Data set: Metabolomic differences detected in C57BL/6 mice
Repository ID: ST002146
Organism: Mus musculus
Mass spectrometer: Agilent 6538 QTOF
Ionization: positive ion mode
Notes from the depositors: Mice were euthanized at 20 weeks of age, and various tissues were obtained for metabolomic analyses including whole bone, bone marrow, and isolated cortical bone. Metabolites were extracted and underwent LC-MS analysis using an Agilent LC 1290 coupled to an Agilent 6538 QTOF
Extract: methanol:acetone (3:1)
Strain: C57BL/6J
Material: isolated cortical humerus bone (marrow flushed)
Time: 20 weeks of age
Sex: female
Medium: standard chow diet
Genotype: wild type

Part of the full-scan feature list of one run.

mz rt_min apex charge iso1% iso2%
447.283 23.43 1.3e3 - - -
463.296 23.43 1.0e3 - - -
626.838 23.45 3.2e3 - - -
490.861 23.45 3.1e3 - - -
363.925 23.45 2.5e3 - - -
213.144 23.45 2.3e3 - - -
897.796 23.45 2.0e3 - - -
282.271 23.45 2.0e3 - - -
1170.732 23.45 1.7e3 - - -
800.848 23.45 1.4e3 - - -
422.875 23.48 3.8e3 - - -
369.252 23.48 1.7e3 - - -
240.171 23.48 1.5e3 - - -
1037.772 23.48 1.4e3 - - -
910.841 23.48 1.3e3 - - -
1169.762 23.48 1.3e3 - - -
1091.737 23.48 1.1e3 - - -
704.861 23.48 1.0e3 - - -
558.852 23.50 3.3e3 - - -
1058.773 23.50 2.1e3 - - -
174.143 23.50 1.8e3 - - -
1117.735 23.50 1.5e3 - - -
1252.701 23.50 1.4e3 - - -
939.781 23.50 1.2e3 - - -
1212.749 23.50 1.2e3 - - -
930.776 23.50 1.1e3 - - -
1143.742 23.50 1.0e3 - - -
1006.755 23.52 3.3e3 - - -
1152.762 23.52 2.5e3 - - -
161.101 23.52 1.7e3 - - -
394.883 23.52 1.7e3 - - -
901.806 23.52 1.4e3 - - -
914.796 23.52 1.3e3 - - -
1132.687 23.52 1.3e3 - - -
165.139 23.52 1.2e3 - - -
1331.721 23.52 1.1e3 - - -
1294.675 23.52 1.0e3 - - -
437.183 23.54 4.1e3 - - -
295.147 23.54 2.6e3 - - -
1074.742 23.54 2.6e3 - - -
650.852 23.54 1.9e3 - - -
1220.752 23.54 1.9e3 - - -
736.849 23.54 1.5e3 - - -
399.298 23.54 1.1e3 - - -
1356.723 23.54 1.0e3 - - -
1032.760 23.57 4.6e3 1 38 -
106.955 23.57 2.6e3 - - -
126.969 23.57 2.5e3 - - -
966.771 23.57 2.5e3 - - -
990.785 23.57 2.3e3 - - -
1127.761 23.57 2.2e3 - - -
1372.692 23.57 1.7e3 - - -
1092.715 23.57 1.6e3 - - -
609.871 23.57 1.6e3 - - -
355.279 23.57 1.5e3 - - -
908.818 23.57 1.3e3 - - -
1144.757 23.57 1.3e3 - - -
421.889 23.57 1.3e3 - - -
165.009 23.57 1.2e3 - - -
324.322 23.57 1.2e3 - - -
867.805 23.57 1.2e3 - - -
1388.675 23.57 1.2e3 - - -
1374.690 23.57 1.2e3 - - -
881.824 23.57 1.1e3 - - -
889.814 23.57 1.0e3 - - -
1100.747 23.59 4.5e3 - - -
948.803 23.59 4.2e3 1 37 -
1246.748 23.59 4.0e3 - - -
1236.720 23.59 3.1e3 - - -
1059.778 23.59 2.1e3 - - -
975.804 23.59 2.1e3 - - -
940.806 23.59 2.0e3 - - -
1195.753 23.59 1.9e3 - - -
761.820 23.59 1.9e3 - - -
1210.717 23.59 1.8e3 - - -
705.573 23.59 1.5e3 - - -
1288.737 23.59 1.4e3 - - -
1228.688 23.59 1.3e3 - - -
902.805 23.59 1.2e3 - - -
315.187 23.59 1.1e3 - - -
964.773 23.61 5.9e3 - - -
812.830 23.61 4.5e3 - - -
354.886 23.61 2.8e3 - - -
1111.776 23.61 1.8e3 - - -
268.262 23.61 1.7e3 - - -
462.862 23.61 1.6e3 - - -
1263.738 23.61 1.4e3 - - -
1346.687 23.61 1.4e3 - - -
326.889 23.61 1.2e3 - - -
320.949 23.61 1.0e3 - - -
1168.733 23.63 3.6e3 - - -
762.809 23.63 3.4e3 - - -
1016.789 23.63 3.1e3 1 33 -
228.949 23.63 2.8e3 - - -
1102.750 23.63 2.0e3 - - -
1450.709 23.63 1.6e3 - - -
1076.761 23.63 1.5e3 - - -
935.791 23.63 1.3e3 - - -
337.097 23.63 1.2e3 - - -
387.229 23.63 1.1e3 - - -
1105.758 23.63 1.1e3 - - -
1331.729 23.63 1.1e3 - - -
198.993 23.63 1.1e3 - - -
1208.758 23.63 1.1e3 - - -
353.047 23.63 1.0e3 - - -
924.809 23.63 1.0e3 - - -
499.901 23.66 2.3e3 - - -
804.838 23.66 1.8e3 - - -
871.785 23.66 1.3e3 - - -
551.346 23.66 1.3e3 - - -
1086.813 23.66 1.1e3 - - -
1118.747 23.66 1.1e3 - - -
1018.823 23.66 1.1e3 - - -
1414.675 23.66 1.0e3 - - -
1110.775 23.68 6.3e3 - - -
907.818 23.68 2.7e3 - - -
499.894 23.68 2.4e3 1 31 -
1142.727 23.68 2.1e3 - - -
282.277 23.68 2.1e3 - - -
814.864 23.68 1.8e3 - - -
1238.717 23.68 1.8e3 - - -
1262.730 23.68 1.7e3 - - -
379.907 23.68 1.7e3 - - -
1140.774 23.68 1.3e3 - - -
1237.728 23.68 1.2e3 - - -
229.138 23.68 1.1e3 - - -
1178.759 23.70 5.4e3 - - -
880.816 23.70 4.0e3 - - -
922.801 23.70 2.7e3 - - -
161.013 23.70 2.4e3 - - -
1304.706 23.70 2.3e3 - - -
829.804 23.70 1.9e3 - - -
936.828 23.70 1.5e3 - - -
732.862 23.70 1.4e3 - - -
774.863 23.70 1.2e3 - - -
118.968 23.70 1.1e3 - - -
1330.722 23.70 1.1e3 - - -
354.892 23.72 2.1e3 - - -
872.819 23.72 2.0e3 - - -
291.116 23.72 2.0e3 - - -
800.848 23.72 1.9e3 - - -
1126.758 23.72 1.8e3 - - -
610.902 23.72 1.7e3 - - -
664.874 23.72 1.6e3 - - -
432.911 23.72 1.5e3 - - -
203.061 23.72 1.4e3 - - -
1007.763 23.72 1.2e3 - - -
1247.747 23.72 1.2e3 - - -
600.835 23.72 1.2e3 - - -
199.125 23.72 1.2e3 - - -
1399.705 23.72 1.0e3 - - -
598.842 23.75 3.0e3 - - -
1314.736 23.75 3.0e3 - - -
1084.777 23.75 2.6e3 - - -
1382.720 23.75 2.4e3 - - -
678.892 23.75 2.0e3 - - -
804.829 23.75 1.6e3 - - -
969.787 23.75 1.6e3 1 55 -
677.859 23.75 1.3e3 - - -
1003.782 23.75 1.0e3 - - -
296.289 23.77 2.0e3 - - -
394.876 23.77 1.4e3 - - -
1072.794 23.77 1.2e3 - - -
329.188 23.77 1.2e3 - - -
992.816 23.77 1.1e3 - - -
289.119 23.79 2.9e3 - - -
734.802 23.79 2.2e3 - - -
1179.765 23.79 1.5e3 - - -
704.852 23.79 1.4e3 - - -
1048.734 23.79 1.3e3 - - -
434.939 23.79 1.3e3 - - -
752.776 23.79 1.2e3 - - -
893.819 23.79 1.1e3 - - -
1222.794 23.79 1.1e3 - - -
453.157 23.82 2.2e3 - - -
106.952 23.82 1.8e3 - - -
240.224 23.82 1.6e3 - - -
641.825 23.82 1.4e3 - - -
399.305 23.82 1.1e3 - - -
437.867 23.82 1.1e3 - - -
162.996 23.84 5.0e3 - - -
282.271 23.84 2.5e3 - - -
664.883 23.84 1.7e3 - - -
1034.759 23.84 1.7e3 - - -
170.959 23.84 1.7e3 - - -
888.756 23.84 1.5e3 - - -
333.150 23.84 1.2e3 - - -
388.935 23.84 1.0e3 - - -
116.106 23.86 3.0e3 - - -
126.973 23.86 2.5e3 - - -
368.417 23.86 2.0e3 - - -
333.144 23.86 1.6e3 - - -
446.886 23.86 1.5e3 - - -
1008.782 23.86 1.3e3 - - -
804.838 23.86 1.3e3 - - -
1085.782 23.86 1.2e3 - - -
1044.787 23.88 1.3e3 - - -
898.785 23.91 2.6e3 - - -
252.965 23.91 2.3e3 - - -
718.845 23.91 1.8e3 - - -
582.865 23.91 1.4e3 - - -
355.141 23.91 1.1e3 - - -
456.926 23.91 1.1e3 - - -
1140.781 23.91 1.0e3 - - -
1076.782 23.93 1.5e3 - - -
190.155 23.93 1.2e3 - - -
108.903 23.93 1.2e3 - - -
598.833 23.95 2.5e3 - - -
231.058 23.95 2.1e3 - - -
410.847 23.95 1.5e3 - - -
126.124 23.95 1.3e3 - - -
814.874 23.95 1.1e3 - - -
434.939 23.95 1.1e3 - - -
1518.691 23.95 1.1e3 - - -
176.141 23.97 4.5e3 - - -
708.800 23.97 1.5e3 - - -
438.187 23.97 1.5e3 - - -
462.862 23.97 1.5e3 - - -
829.804 23.97 1.4e3 - - -
296.990 23.97 1.3e3 - - -
121.964 23.97 1.3e3 - - -
1024.748 23.97 1.1e3 - - -
291.110 24.00 2.4e3 - - -
189.134 24.00 1.5e3 - - -
213.139 24.00 1.4e3 - - -
453.164 24.02 2.2e3 - - -
499.894 24.02 2.1e3 - - -
144.133 24.02 1.6e3 - - -
149.115 24.02 1.2e3 - - -
1022.736 24.02 1.2e3 - - -
709.819 24.02 1.2e3 - - -
139.104 24.04 5.1e3 - - -
557.866 24.04 1.1e3 - - -
772.850 24.04 1.0e3 - - -
540.887 24.07 6.0e3 - - -
437.190 24.07 4.0e3 - - -
298.965 24.07 3.9e3 - - -
463.296 24.07 1.3e3 - - -
777.808 24.07 1.3e3 - - -
1169.742 24.07 1.1e3 - - -
1024.727 24.07 1.0e3 - - -
269.991 24.09 3.0e3 - - -
311.002 24.09 1.8e3 - - -
252.959 24.09 1.7e3 - - -
804.829 24.09 1.7e3 - - -
368.423 24.09 1.7e3 - - -
153.116 24.09 1.3e3 - - -
342.862 24.09 1.1e3 - - -
1116.728 24.09 1.0e3 - - -
111.088 24.11 2.9e3 - - -
268.257 24.11 2.5e3 - - -
306.158 24.11 1.4e3 - - -
240.171 24.11 1.4e3 - - -
355.279 24.11 1.2e3 - - -
311.923 24.11 1.2e3 - - -
625.863 24.11 1.2e3 - - -
228.954 24.13 1.8e3 - - -
369.258 24.13 1.6e3 - - -
573.840 24.13 1.1e3 - - -
706.885 24.13 1.0e3 - - -
173.076 24.13 1.0e3 - - -
1018.821 24.16 1.1e3 - - -
149.110 24.18 2.1e3 - - -
664.883 24.18 1.4e3 - - -
1170.735 24.18 1.1e3 - - -
980.746 24.18 1.1e3 - - -
315.187 24.18 1.0e3 - - -
163.125 24.20 1.5e3 - - -
162.996 24.22 4.9e3 - - -
126.969 24.22 2.3e3 - - -
168.151 24.22 1.6e3 - - -
804.838 24.22 1.5e3 - - -
705.573 24.22 1.2e3 - - -
776.790 24.22 1.1e3 - - -
126.089 24.25 1.4e3 - - -
650.852 24.25 1.4e3 - - -
341.260 24.25 1.3e3 - - -
399.305 24.25 1.1e3 - - -
490.868 24.27 1.9e3 - - -
184.108 24.27 1.1e3 - - -
326.870 24.27 1.0e3 - - -
198.988 24.29 1.4e3 - - -
965.775 24.29 1.0e3 - - -
1076.772 24.29 1.0e3 - - -
289.119 24.32 2.4e3 - - -
812.840 24.32 2.0e3 - - -
610.910 24.32 2.0e3 - - -
800.848 24.32 1.6e3 - - -
434.946 24.32 1.1e3 - - -
718.835 24.34 1.7e3 - - -
570.911 24.34 1.6e3 - - -
514.872 24.34 1.4e3 - - -
1048.734 24.34 1.1e3 - - -
598.833 24.38 2.1e3 - - -
259.108 24.38 2.0e3 - - -
388.935 24.38 1.7e3 - - -
126.124 24.38 1.6e3 - - -
329.188 24.38 1.4e3 - - -
447.901 24.41 2.0e3 - - -
1016.801 24.41 1.5e3 - - -
339.035 24.41 1.1e3 - - -
406.951 24.41 1.0e3 - - -
437.190 24.43 2.9e3 1 34 -
596.894 24.45 1.5e3 - - -
447.290 24.45 1.0e3 - - -
610.902 24.47 1.3e3 - - -
378.897 24.50 1.3e3 - - -
514.864 24.50 1.2e3 - - -
936.816 24.50 1.2e3 - - -
274.064 24.50 1.0e3 - - -
295.936 24.52 1.7e3 - - -
144.133 24.52 1.6e3 - - -
814.874 24.52 1.1e3 - - -
116.106 24.54 2.2e3 - - -
213.139 24.54 2.0e3 - - -
303.135 24.54 1.1e3 - - -
641.833 24.54 1.1e3 - - -
328.230 24.56 1.1e3 - - -
282.271 24.59 1.6e3 - - -
650.852 24.59 1.3e3 - - -
231.058 24.61 3.2e3 - - -
610.910 24.61 1.3e3 - - -
800.857 24.61 1.2e3 - - -
165.143 24.61 1.1e3 - - -
273.160 24.63 2.0e3 - - -
163.130 24.63 1.6e3 - - -
315.187 24.63 1.4e3 - - -
455.121 24.63 1.1e3 - - -
202.155 24.63 1.0e3 - - -
240.230 24.66 1.9e3 - - -
146.093 24.66 1.2e3 - - -
406.944 24.66 1.0e3 - - -
664.883 24.68 1.2e3 - - -
422.882 24.70 1.8e3 - - -
598.833 24.70 1.5e3 - - -
277.100 24.70 1.1e3 - - -
378.890 24.75 1.5e3 - - -
369.258 24.77 1.9e3 - - -
596.894 24.77 1.3e3 - - -
158.018 24.77 1.2e3 - - -
456.926 24.77 1.2e3 - - -
329.188 24.77 1.1e3 - - -
144.137 24.77 1.1e3 - - -
786.826 24.79 1.3e3 - - -
333.144 24.79 1.2e3 - - -
126.089 24.79 1.1e3 - - -
377.173 24.79 1.1e3 - - -
419.271 24.81 1.0e3 - - -
205.038 24.84 1.4e3 - - -
368.423 24.84 1.1e3 - - -
199.125 24.86 1.1e3 - - -
